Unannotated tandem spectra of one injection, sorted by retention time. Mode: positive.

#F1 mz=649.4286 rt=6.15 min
|Mass|abundance|
|---:|---:|
|137.0571|22|
|321.2410|623|
|322.2441|120|
|339.2512|34|
|347.1863|27|
|351.1794|999|
|352.1811|207|
|353.1819|30|
|369.1886|61|
|649.4293|869|

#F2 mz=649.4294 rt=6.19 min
|Mass|abundance|
|---:|---:|
|321.2414|528|
|322.2437|121|
|351.1788|999|
|352.1823|184|
|353.1870|29|
|369.1889|31|
|649.4288|685|

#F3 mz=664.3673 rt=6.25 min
|Mass|abundance|
|---:|---:|
|123.0426|999|
|123.0804|395|
|137.0579|686|
|181.0837|522|
|195.1000|429|
|197.0793|713|
|209.0800|477|
|223.0952|390|
|237.1120|412|
|253.1051|328|
|255.1215|521|
|267.1186|346|
|329.1565|350|
|341.1591|406|
|343.1734|398|
|345.1849|526|
|369.1935|510|
|449.2628|342|

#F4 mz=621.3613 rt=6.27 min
|Mass|abundance|
|---:|---:|
|123.0405|5|
|137.0576|6|
|181.0851|5|
|209.0801|5|
|393.9694|7|
|455.9852|6|
|477.9891|11|
|519.2924|41|
|520.2985|16|
|521.3107|63|
|522.3106|23|
|540.0081|26|
|558.0206|11|
|565.2991|28|
|566.3040|7|
|618.3563|6|
|621.3612|999|

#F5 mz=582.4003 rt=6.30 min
|Mass|abundance|
|---:|---:|
|169.0508|197|
|179.0347|206|
|202.1228|170|
|203.1068|110|
|204.1389|274|
|230.1183|968|
|231.1217|150|
|232.1339|999|
|233.1369|142|
|248.1287|233|
|258.1131|158|
|260.1289|126|
|276.1239|879|
|277.1259|142|
|294.1345|275|
|302.1037|392|
|304.1190|386|
|322.1295|561|

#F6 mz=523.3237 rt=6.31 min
|Mass|abundance|
|---:|---:|
|123.0411|24|
|146.0239|139|
|177.0658|87|
|197.0786|23|
|209.0788|37|
|236.0713|52|
|264.0672|39|
|465.2461|143|
|466.2513|43|
|521.3091|999|
|523.3210|138|

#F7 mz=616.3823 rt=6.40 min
|Mass|abundance|
|---:|---:|
|123.0439|25|
|173.0690|20|
|244.1341|19|
|290.1379|20|
|324.2878|45|
|329.1591|19|
|336.1457|21|
|337.2370|26|
|488.2631|22|
|560.3199|78|
|561.3224|22|
|562.3351|197|
|563.3400|37|
|613.3216|52|
|613.4425|66|
|614.3245|50|
|614.4454|33|
|616.3828|999|

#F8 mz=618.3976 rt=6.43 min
|Mass|abundance|
|---:|---:|
|105.0340|67|
|123.0423|173|
|137.0591|74|
|209.0768|65|
|255.1199|80|
|295.0969|88|
|329.1576|109|
|337.2380|101|
|369.1710|90|
|477.9845|67|
|540.0067|162|
|558.0166|91|
|560.3152|91|
|562.3282|77|
|615.4591|295|
|616.3810|999|
|616.4634|197|
|618.3956|739|

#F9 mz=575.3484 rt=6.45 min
|Mass|abundance|
|---:|---:|
|146.0242|999|
|147.0275|81|
|177.0666|895|
|178.0697|98|
|208.0765|79|
|236.0715|328|
|237.0745|60|
|239.1186|25|
|264.0666|362|
|265.0693|60|

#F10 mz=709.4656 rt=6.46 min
|Mass|abundance|
|---:|---:|
|123.0430|27|
|329.1740|128|
|330.1776|30|
|429.2248|49|
|431.2416|999|
|432.2441|243|
|433.2477|29|
|706.5150|26|
|707.4465|46|
|709.4656|62|

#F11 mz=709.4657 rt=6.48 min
|Mass|abundance|
|---:|---:|
|123.0429|28|
|137.0579|25|
|181.0853|23|
|255.1194|29|
|329.1715|152|
|330.1743|25|
|429.2253|84|
|430.2269|24|
|431.2418|999|
|432.2448|254|
|433.2516|38|
|707.4376|36|
|709.4621|50|

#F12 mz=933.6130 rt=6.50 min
|Mass|abundance|
|---:|---:|
|123.0425|70|
|134.0958|52|
|181.0853|59|
|239.2375|46|
|243.2115|41|
|253.1075|67|
|261.2230|407|
|262.2255|72|
|313.2752|999|
|314.2789|208|
|335.2593|849|
|336.2610|136|
|337.2682|52|
|573.4887|232|
|574.4895|95|
|591.4983|210|
|592.5065|48|
|615.4604|77|

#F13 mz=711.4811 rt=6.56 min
|Mass|abundance|
|---:|---:|
|123.0409|69|
|137.0578|54|
|181.0828|50|
|193.0837|50|
|209.0804|57|
|237.1077|66|
|255.1182|72|
|267.1231|55|
|293.1505|147|
|295.1504|49|
|353.1587|49|
|395.2205|571|
|396.2231|159|
|431.2422|73|
|609.4103|192|
|610.4168|81|
|709.4648|72|
|711.4799|999|

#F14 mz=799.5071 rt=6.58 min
|Mass|abundance|
|---:|---:|
|123.0432|23|
|151.0745|22|
|219.1215|20|
|266.1499|21|
|279.1572|145|
|280.1617|23|
|311.1479|15|
|360.2140|27|
|407.2423|260|
|408.2444|59|
|488.2980|165|
|489.3019|29|
|663.4084|180|
|664.4139|66|
|665.4165|17|
|743.4500|16|
|797.4822|20|
|799.5079|999|

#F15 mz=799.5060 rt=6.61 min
|Mass|abundance|
|---:|---:|
|123.0418|34|
|137.0581|27|
|151.0731|43|
|169.0850|24|
|197.0791|23|
|219.1227|23|
|253.1035|22|
|255.1220|20|
|360.2170|19|
|407.2415|344|
|408.2438|76|
|488.2979|351|
|489.3023|74|
|503.2710|21|
|578.3488|24|
|663.4044|117|
|664.4067|43|
|799.5067|999|

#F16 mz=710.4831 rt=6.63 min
|Mass|abundance|
|---:|---:|
|284.1288|740|
|286.1442|446|
|302.1394|762|
|304.1554|178|
|312.1233|261|
|314.1396|235|
|330.1349|999|
|331.1378|210|
|332.1481|236|
|348.1451|753|
|358.1292|255|
|358.2020|207|
|376.1406|919|
|377.1437|241|
|386.1970|451|
|394.1505|379|
|404.2082|300|
|450.2140|208|

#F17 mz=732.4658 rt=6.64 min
|Mass|abundance|
|---:|---:|
|602.3304|8|
|620.3398|5|
|674.3874|14|
|675.3901|6|
|676.4020|60|
|677.4067|24|
|678.4099|5|
|730.4501|194|
|732.4656|999|

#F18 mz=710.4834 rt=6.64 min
|Mass|abundance|
|---:|---:|
|256.1335|205|
|284.1288|784|
|286.1447|448|
|302.1393|672|
|312.1241|256|
|314.1399|168|
|330.1343|999|
|331.1375|199|
|332.1501|185|
|348.1450|604|
|358.1302|243|
|358.2020|230|
|374.1244|266|
|376.1401|861|
|377.1419|188|
|386.1977|562|
|394.1514|298|
|404.2068|279|

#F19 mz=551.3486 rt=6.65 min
|Mass|abundance|
|---:|---:|
|123.0417|105|
|137.0583|55|
|146.0244|999|
|147.0276|118|
|177.0664|766|
|178.0684|83|
|203.0697|56|
|208.0766|81|
|209.0788|78|
|221.0808|42|
|236.0709|400|
|237.0747|55|
|237.1113|49|
|238.0869|168|
|264.0669|275|
|265.0712|65|
|277.1405|63|
|293.1398|42|

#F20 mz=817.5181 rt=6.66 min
|Mass|abundance|
|---:|---:|
|123.0417|46|
|137.0580|22|
|181.0850|25|
|193.0852|20|
|195.0994|17|
|197.0778|30|
|209.0809|37|
|211.0983|20|
|253.1049|18|
|255.1202|26|
|269.1320|16|
|295.1573|16|
|415.1974|16|
|443.2247|18|
|761.4516|21|
|814.5250|19|
|815.5563|17|
|817.5190|999|

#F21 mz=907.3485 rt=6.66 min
|Mass|abundance|
|---:|---:|
|123.0422|119|
|123.0788|67|
|137.0605|86|
|181.0854|87|
|195.0956|74|
|197.0792|83|
|211.0946|74|
|237.1129|67|
|267.1230|66|
|277.1396|67|
|369.1884|67|
|407.2414|105|
|471.2244|77|
|488.2942|87|
|651.4095|590|
|652.4099|160|
|904.5501|104|
|907.3499|999|

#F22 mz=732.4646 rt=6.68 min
|Mass|abundance|
|---:|---:|
|123.0421|16|
|279.1566|35|
|477.3216|17|
|602.3282|16|
|672.4515|15|
|674.3859|40|
|675.3911|15|
|676.4009|56|
|677.4073|18|
|730.4499|650|
|732.4651|999|

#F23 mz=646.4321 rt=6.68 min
|Mass|abundance|
|---:|---:|
|137.0582|39|
|197.0789|38|
|216.1379|46|
|234.1500|49|
|244.1325|39|
|262.1443|81|
|280.1551|142|
|329.1574|48|
|414.2648|58|
|474.2823|134|
|475.2869|38|
|526.3873|44|
|534.3068|68|
|586.4092|265|
|587.4119|91|
|593.3328|72|
|644.4131|103|
|646.4288|999|

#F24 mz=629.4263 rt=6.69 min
|Mass|abundance|
|---:|---:|
|123.0432|346|
|125.0217|153|
|137.0586|193|
|181.0842|303|
|195.0984|241|
|197.0798|221|
|209.0793|292|
|211.0956|159|
|237.1077|213|
|255.1197|224|
|284.1525|193|
|305.1411|146|
|311.1478|161|
|323.1495|164|
|325.1644|141|
|329.1597|281|
|599.3499|180|
|627.3890|999|

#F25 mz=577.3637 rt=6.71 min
|Mass|abundance|
|---:|---:|
|109.1015|23|
|123.1169|21|
|146.0240|999|
|147.0277|79|
|177.0665|883|
|178.0695|103|
|208.0771|64|
|209.0816|23|
|212.1423|23|
|236.0715|289|
|237.0726|41|
|237.1101|21|
|239.1200|41|
|264.0669|378|
|265.0709|77|
|282.0782|22|
|575.4145|85|
|575.5522|24|

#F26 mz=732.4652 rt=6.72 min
|Mass|abundance|
|---:|---:|
|123.0413|169|
|137.0578|178|
|181.0834|240|
|184.0740|194|
|195.0981|181|
|209.0780|127|
|223.0938|139|
|255.1203|160|
|267.1234|106|
|279.1172|138|
|281.1353|132|
|329.1572|170|
|385.1852|127|
|477.3199|388|
|671.4609|121|
|729.4910|111|
|730.4537|338|
|732.4687|999|

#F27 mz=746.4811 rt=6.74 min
|Mass|abundance|
|---:|---:|
|685.4751|13|
|688.4041|38|
|689.4061|17|
|690.4203|47|
|691.4207|18|
|744.4658|587|
|746.4812|999|

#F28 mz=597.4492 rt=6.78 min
|Mass|abundance|
|---:|---:|
|123.0438|11|
|137.0573|14|
|179.1051|11|
|181.0829|9|
|195.1008|10|
|209.0785|15|
|237.1108|13|
|279.2333|14|
|301.2154|26|
|313.1815|9|
|319.2259|337|
|320.2282|82|
|321.2296|11|
|379.2826|75|
|380.2900|14|
|579.4403|58|
|580.4418|23|
|597.4495|999|

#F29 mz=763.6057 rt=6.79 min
|Mass|abundance|
|---:|---:|
|122.0963|182|
|123.0419|85|
|124.0905|36|
|137.0569|38|
|181.0854|38|
|197.0812|41|
|211.0937|36|
|237.1092|46|
|253.1432|41|
|255.1180|54|
|266.1761|61|
|281.1038|36|
|295.1548|47|
|311.1488|48|
|391.2857|72|
|393.2993|999|
|394.3006|240|
|457.2337|39|

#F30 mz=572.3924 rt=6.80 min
|Mass|abundance|
|---:|---:|
|146.0244|66|
|177.0656|80|
|202.1237|117|
|220.1351|52|
|236.0706|30|
|248.1285|190|
|266.1398|188|
|288.1203|54|
|317.1738|32|
|348.1413|35|
|353.2670|31|
|400.2478|137|
|401.2512|35|
|460.2680|210|
|461.2711|54|
|512.3713|157|
|513.3781|45|
|572.3926|999|

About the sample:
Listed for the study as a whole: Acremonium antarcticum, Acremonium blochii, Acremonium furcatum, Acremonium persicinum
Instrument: impact HD
Preparation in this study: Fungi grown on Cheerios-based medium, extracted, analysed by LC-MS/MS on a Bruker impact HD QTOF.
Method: LC-MS/MS, Bruker impact HD
Medium: Cheerios-based medium
Dataset: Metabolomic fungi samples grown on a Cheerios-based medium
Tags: Metabolomic, fungi, Microbes, Cheerios
